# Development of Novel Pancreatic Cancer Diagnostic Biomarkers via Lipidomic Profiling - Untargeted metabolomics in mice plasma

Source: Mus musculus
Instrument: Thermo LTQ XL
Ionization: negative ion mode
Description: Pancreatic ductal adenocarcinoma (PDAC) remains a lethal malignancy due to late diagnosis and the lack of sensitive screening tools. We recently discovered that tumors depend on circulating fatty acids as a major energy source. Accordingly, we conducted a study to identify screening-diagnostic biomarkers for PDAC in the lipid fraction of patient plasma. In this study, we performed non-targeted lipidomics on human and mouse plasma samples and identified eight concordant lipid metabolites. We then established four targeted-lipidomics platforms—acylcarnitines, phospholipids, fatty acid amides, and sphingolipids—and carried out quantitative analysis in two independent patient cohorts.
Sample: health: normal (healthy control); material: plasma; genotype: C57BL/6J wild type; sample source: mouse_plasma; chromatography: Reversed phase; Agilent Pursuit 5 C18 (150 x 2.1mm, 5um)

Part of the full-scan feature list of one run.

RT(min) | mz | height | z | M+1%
1.24 | 181.0 | 2.7e5 | - | -
1.27 | 157.0 | 1.3e6 | - | -
1.28 | 147.0 | 8.2e5 | - | -
1.28 | 201.0 | 5.9e5 | - | -
1.28 | 149.0 | 2.8e5 | - | -
1.29 | 277.0 | 4.2e5 | - | -
1.31 | 286.9 | 2.2e5 | - | -
1.31 | 288.9 | 1.9e5 | - | -
1.32 | 420.2 | 2.5e5 | - | -
1.32 | 92.9 | 2.4e5 | - | -
1.32 | 278.8 | 2.3e5 | - | -
1.33 | 187.0 | 2.0e6 | - | -
1.33 | 115.0 | 6.1e5 | - | -
1.33 | 410.2 | 2.6e5 | - | -
1.35 | 249.1 | 2.0e6 | - | -
1.35 | 114.1 | 1.6e6 | - | -
1.35 | 268.8 | 5.1e5 | - | -
1.35 | 270.8 | 3.1e5 | - | -
1.35 | 210.8 | 2.1e5 | - | -
1.36 | 266.8 | 3.1e5 | - | -
1.37 | 189.1 | 3.5e5 | - | -
1.37 | 223.1 | 3.4e5 | - | -
1.39 | 160.8 | 1.3e6 | - | -
1.39 | 162.8 | 1.3e6 | - | -
1.39 | 150.9 | 2.9e5 | - | -
1.39 | 152.9 | 2.8e5 | - | -
1.42 | 164.8 | 3.9e5 | - | -
1.44 | 283.1 | 4.3e5 | - | -
1.44 | 148.0 | 2.4e5 | - | -
1.47 | 173.1 | 9.2e5 | - | -
1.47 | 116.1 | 7.3e5 | - | -
1.47 | 174.0 | 3.1e5 | - | -
1.48 | 251.1 | 2.0e6 | 1 | 13
1.48 | 217.1 | 1.4e6 | - | -
1.48 | 338.1 | 3.6e5 | - | -
1.48 | 309.0 | 2.5e5 | - | -
1.56 | 117.0 | 3.2e5 | - | -
1.58 | 265.1 | 4.6e6 | 1 | 12
1.58 | 130.1 | 1.8e6 | - | -
1.58 | 323.1 | 4.1e5 | - | -
1.59 | 231.1 | 2.2e6 | 1 | 14
1.59 | 187.1 | 1.3e6 | - | -
1.59 | 299.1 | 1.1e6 | 1 | 16
1.59 | 164.1 | 7.8e5 | - | -
1.59 | 188.0 | 5.2e5 | - | -
1.59 | 221.1 | 3.5e5 | - | -
1.71 | 150.9 | 1.5e5 | - | -
1.72 | 92.9 | 1.0e5 | - | -
1.73 | 156.9 | 1.0e5 | - | -
1.74 | 410.2 | 1.6e6 | 1 | 23
1.74 | 374.2 | 5.8e5 | - | -
1.74 | 412.2 | 5.1e5 | - | -
1.77 | 420.2 | 7.8e5 | 1 | 23
1.77 | 152.9 | 1.4e5 | - | -
1.77 | 268.8 | 9.5e4 | - | -
1.78 | 94.9 | 2.2e5 | - | -
1.78 | 154.9 | 1.6e5 | - | -
1.78 | 297.2 | 1.4e5 | - | -
1.84 | 235.2 | 6.7e4 | - | -
1.87 | 124.0 | 5.2e4 | - | -
1.87 | 201.0 | 4.9e4 | - | -
1.91 | 266.8 | 5.2e4 | - | -
1.91 | 270.8 | 5.0e4 | - | -
2.03 | 293.2 | 7.1e5 | 1 | 18
2.03 | 235.9 | 1.1e5 | - | -
2.03 | 191.1 | 1.0e5 | - | -
2.03 | 197.8 | 8.5e4 | - | -
2.03 | 221.2 | 8.4e4 | - | -
2.03 | 195.8 | 6.1e4 | - | -
2.03 | 329.2 | 5.7e4 | - | -
2.21 | 390.2 | 4.2e5 | 1 | 20
2.21 | 233.9 | 1.5e5 | - | -
2.21 | 164.9 | 1.3e5 | - | -
2.21 | 426.2 | 1.1e5 | - | -
2.21 | 235.2 | 9.9e4 | - | -
2.21 | 158.9 | 6.5e4 | - | -
2.32 | 173.0 | 3.2e4 | - | -
2.37 | 166.9 | 3.9e4 | - | -
2.42 | 213.1 | 6.3e4 | - | -
2.48 | 265.1 | 1.2e5 | - | -
2.50 | 371.2 | 1.4e5 | - | -
2.56 | 166.9 | 4.0e4 | - | -
2.58 | 219.8 | 2.3e5 | - | -
2.58 | 297.2 | 2.1e5 | - | -
2.58 | 221.8 | 1.6e5 | - | -
2.58 | 313.2 | 6.3e4 | - | -
2.68 | 233.2 | 1.7e5 | - | -
2.75 | 103.0 | 1.3e5 | - | -
2.75 | 309.2 | 4.5e4 | - | -
2.75 | 105.0 | 4.4e4 | - | -
2.83 | 239.2 | 3.3e5 | 1 | 14
2.83 | 406.2 | 1.4e5 | - | -
2.83 | 369.1 | 5.3e4 | - | -
2.91 | 311.2 | 9.4e5 | 1 | 17
2.91 | 175.0 | 1.5e5 | - | -
2.91 | 379.2 | 5.5e4 | - | -
2.93 | 385.2 | 4.3e5 | 1 | 20
2.93 | 181.0 | 3.6e4 | - | -
3.06 | 377.2 | 2.8e5 | - | -
3.06 | 242.2 | 2.5e5 | - | -
